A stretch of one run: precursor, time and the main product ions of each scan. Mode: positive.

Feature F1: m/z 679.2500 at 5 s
337.1048 4910
338.1122 993
365.1369 10000
366.1416 2051

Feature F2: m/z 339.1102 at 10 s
105.0339 2314
149.0143 650
163.0748 475
169.0181 442
187.0256 378
337.1055 10000
339.1078 577

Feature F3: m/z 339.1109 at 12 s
105.0329 2319
149.0133 806
149.0614 371
163.0767 1661
169.0193 409
337.1046 10000

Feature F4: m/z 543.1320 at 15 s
365.1057 3499
366.1092 392
543.1321 10000

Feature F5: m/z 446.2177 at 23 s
86.0963 6016
87.1003 556
132.1018 10000
133.1055 927
149.0592 1571
187.1086 927
217.0820 470

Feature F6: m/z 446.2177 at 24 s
86.0966 4490
87.1003 645
130.0502 437
132.1020 10000
133.1055 992
138.0551 463
143.1160 444
149.0591 1296
187.1092 1455
204.0877 463
265.0866 326
279.0403 693

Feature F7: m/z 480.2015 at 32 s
120.0809 10000
121.0836 901
131.0497 399
149.0593 1199
166.0867 8452
167.0893 962

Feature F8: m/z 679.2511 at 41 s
337.1042 4451
338.1099 912
365.1365 10000
366.1411 1825

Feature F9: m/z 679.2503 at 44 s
337.1049 4417
338.1083 1001
365.1364 10000
366.1404 1758
367.1440 305

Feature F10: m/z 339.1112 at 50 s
105.0339 1760
120.0790 448
130.9990 457
149.0139 1212
151.0070 913
163.0738 1255
167.0228 522
169.0159 645
195.0113 369
215.0229 408
263.0070 443
337.1053 10000
339.1122 386

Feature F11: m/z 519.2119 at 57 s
144.0814 410
146.0606 1326
159.0929 481
188.0710 10000
189.0746 1492
205.0968 2299
206.1009 510

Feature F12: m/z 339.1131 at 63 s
105.0333 2085
120.0798 1033
130.9996 1176
149.0134 790
151.0079 1242
163.0746 938
164.9879 490
167.0250 1346
169.0186 1080
217.0763 395
337.1048 10000

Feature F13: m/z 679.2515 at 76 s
337.1046 5020
338.1095 1156
365.1367 10000
366.1389 1976
367.1424 350

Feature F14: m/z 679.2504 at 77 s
337.1055 6294
338.1091 1293
365.1374 10000
366.1404 3101

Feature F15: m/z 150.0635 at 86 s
77.0381 2180
95.0491 3779
99.0017 319
105.0354 10000
106.0384 858

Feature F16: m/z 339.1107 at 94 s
105.0343 2825
131.0047 637
149.0124 2114
151.0083 702
163.0755 1215
167.0223 383
169.0186 573
187.0316 336
191.0237 426
263.0052 457
337.1055 10000
339.1154 495

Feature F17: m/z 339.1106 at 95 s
105.0328 2200
110.0739 374
131.0012 537
149.0128 1666
151.0073 938
163.0764 1339
167.0239 569
169.0163 824
337.1064 10000
339.1091 524

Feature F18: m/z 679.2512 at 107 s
337.1054 5029
338.1087 1050
365.1365 10000
366.1392 1974

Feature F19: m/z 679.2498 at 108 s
337.1047 4658
338.1081 1008
365.1366 10000
366.1399 1740

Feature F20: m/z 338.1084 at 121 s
105.0322 1496
131.0030 2897
149.0124 3431
151.0087 3657
167.0246 2950
169.0204 3218
191.0248 1455
215.0234 1095
263.0057 1963
338.1086 10000

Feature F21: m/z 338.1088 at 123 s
105.0331 3659
131.0010 2809
149.0110 6728
151.0079 4825
167.0234 4585
169.0194 6504
191.0198 1626
263.0029 1792
338.1087 10000

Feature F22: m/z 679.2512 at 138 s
245.1149 384
337.1052 5190
338.1085 982
365.1371 10000
366.1404 2108

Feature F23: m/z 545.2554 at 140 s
70.0669 485
149.0610 357
155.0818 837
159.0911 590
183.1499 435
185.0574 682
229.1561 5981
230.1598 1052
233.0800 2233
260.0902 728
286.1742 599
337.1061 10000
338.1100 1569
339.1130 357

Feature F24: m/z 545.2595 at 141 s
127.0877 345
149.0608 411
155.0826 450
159.0923 547
229.1548 2600
233.0800 1777
337.0454 359
337.1061 10000
338.1089 1567

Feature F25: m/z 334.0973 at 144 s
105.0337 3225
149.0603 10000
150.0637 1117
215.0251 312

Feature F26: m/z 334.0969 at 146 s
105.0334 3022
149.0600 10000
150.0639 1009
215.0227 309

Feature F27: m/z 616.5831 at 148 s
70.0663 1165
138.0531 1494
149.0598 901
167.0906 956
187.1093 8989
188.1127 1373
195.0878 2715
239.1137 4033
240.1186 912
289.9425 1285
337.1076 1725
340.1615 1219
391.1750 945
393.9749 3242
411.9854 868
413.9724 1549
415.9734 2241
455.9857 3647
475.9935 2362
477.9860 3901
540.0070 10000
558.0180 5659

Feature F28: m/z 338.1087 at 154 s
105.0327 3013
131.0016 2036
149.0121 4711
151.0070 2164
155.0065 1378
167.0234 1234
169.0197 4858
218.0872 1875
263.0056 1331
338.1075 10000

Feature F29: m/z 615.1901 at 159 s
187.1059 379
301.0743 1165
337.1056 10000
338.1100 2260

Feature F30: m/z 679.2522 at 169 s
337.1056 5317
338.1070 1218
347.1274 513
365.1368 10000
366.1395 2074

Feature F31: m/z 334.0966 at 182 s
105.0338 2834
106.0374 333
149.0602 10000
150.0639 1191

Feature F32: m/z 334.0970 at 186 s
105.0340 2842
106.0374 399
149.0603 10000
150.0637 947

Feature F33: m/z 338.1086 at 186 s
105.0333 2440
131.0017 3813
149.0115 6631
151.0077 7745
167.0233 6490
169.0175 3887
263.0087 2724
338.1080 10000

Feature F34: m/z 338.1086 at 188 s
105.0327 1260
131.0005 2121
149.0132 4380
149.0581 1505
151.0076 1690
167.0217 2474
169.0193 2890
181.0505 2182
263.0117 1445
338.1064 10000

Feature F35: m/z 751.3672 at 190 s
70.0642 375
126.0548 1902
138.0549 10000
139.0601 807
144.0672 1160
168.0661 6528
169.0684 443
181.0960 688
186.0783 2198
199.1084 768
199.1828 429
204.0872 5850
227.1769 525
294.1795 1307
312.1912 934
366.1388 4849
367.1442 709
425.2746 435
426.2339 1157
427.2270 454
520.3536 353
528.2726 491
538.3563 415
545.2936 7568
546.2993 2239
547.3082 347
652.3987 356
748.3683 356

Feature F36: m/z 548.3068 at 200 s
70.0643 410
120.0807 445
126.0225 394
136.0753 3499
137.0816 363
143.1169 634
171.1107 383
215.1400 6997
216.1454 978
233.0782 1770
337.1047 10000
338.1071 2214
339.1106 468
378.2016 503

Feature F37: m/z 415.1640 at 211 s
209.0475 314
227.0596 2242
245.0702 8462
246.0727 577
263.0807 10000
264.0842 840
281.0919 600
415.1655 1015

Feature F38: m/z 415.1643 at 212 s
189.0441 405
209.0486 767
227.0598 2131
245.0697 8872
246.0730 919
263.0808 10000
264.0860 486
281.0923 654
415.1642 708

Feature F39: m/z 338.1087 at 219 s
105.0346 3625
131.0031 2912
149.0127 4608
151.0080 2500
160.0425 1750
167.0264 1429
169.0185 2785
215.0231 1822
338.1089 10000

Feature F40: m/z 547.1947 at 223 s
233.0785 1482
337.1056 10000
338.1089 2111

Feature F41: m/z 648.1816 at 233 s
333.0637 6436
334.0650 1290
335.0612 897
337.1050 10000
338.1086 1627

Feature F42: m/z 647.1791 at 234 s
149.0604 349
333.0637 7354
334.0661 1765
335.0612 794
337.1054 10000
338.1091 1372

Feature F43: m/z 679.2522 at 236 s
337.1056 5112
338.1090 1033
365.1366 10000
366.1414 2520
367.1433 333

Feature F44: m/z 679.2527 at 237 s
337.1057 5020
338.1095 607
365.1370 10000
366.1395 2372

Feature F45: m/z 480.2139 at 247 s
149.0613 427
166.0856 661
197.0154 401
215.0222 858
227.1444 410
255.1091 422
285.0646 482
285.1261 1224
299.1382 875
303.1950 597
317.2296 853
335.2375 1331
353.2497 444
364.1614 457
375.1758 431
379.1901 695
389.0467 533
392.1999 2981
393.2020 1301
407.0588 1821
410.2687 947
428.2754 849
434.2141 623
436.2905 452
452.2186 10000
453.2224 3059
454.2254 401
480.2150 4739

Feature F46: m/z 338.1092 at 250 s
85.0290 2058
105.0339 2389
130.9986 1980
149.0140 3651
151.0080 1475
167.0206 3593
169.0177 4038
215.0263 2369
338.1070 10000

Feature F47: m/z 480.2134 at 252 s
105.0333 548
149.0589 1296
174.0919 770
215.0225 1345
267.1155 1144
285.0519 659
285.1184 936
357.1701 770
392.1985 2947
393.2039 846
407.0559 3738
408.0595 1005
409.0615 1179
452.2191 10000
453.2211 3711
454.2158 652
480.2149 3926

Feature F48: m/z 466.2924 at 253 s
95.0606 392
110.0718 3953
111.0770 443
120.0821 494
156.0776 4663
239.1180 453
269.1249 554
283.1097 434
284.1203 448
297.1233 9644
298.1268 1855
299.1394 919
332.1783 369
343.1325 434
376.1331 499
390.1364 429
391.1553 1376
392.1654 388
404.1966 1228
420.2840 3875
421.2900 1528
422.2965 637
446.1666 499
449.1238 554
449.1586 2054
450.1651 665
464.2194 7300
466.2925 10000

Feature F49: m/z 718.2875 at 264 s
204.0889 1215
630.2325 2295
631.2377 656
645.2636 540
703.2636 1504
704.2534 495
718.2881 10000

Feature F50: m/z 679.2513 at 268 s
337.1053 5454
338.1072 911
365.1363 10000
366.1398 2141
367.1431 375
464.2863 682

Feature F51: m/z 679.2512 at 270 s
299.1396 670
337.1061 5405
338.1070 978
365.1364 10000
366.1399 2257
367.1413 583

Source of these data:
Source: Homo sapiens
Instrument: maXis
Preparation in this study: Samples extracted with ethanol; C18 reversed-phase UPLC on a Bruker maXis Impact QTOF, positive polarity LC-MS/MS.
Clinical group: healthy late preterm infant
Method: C18 RP-UPLC maXis Impact positive mode
Material: feces
Tags: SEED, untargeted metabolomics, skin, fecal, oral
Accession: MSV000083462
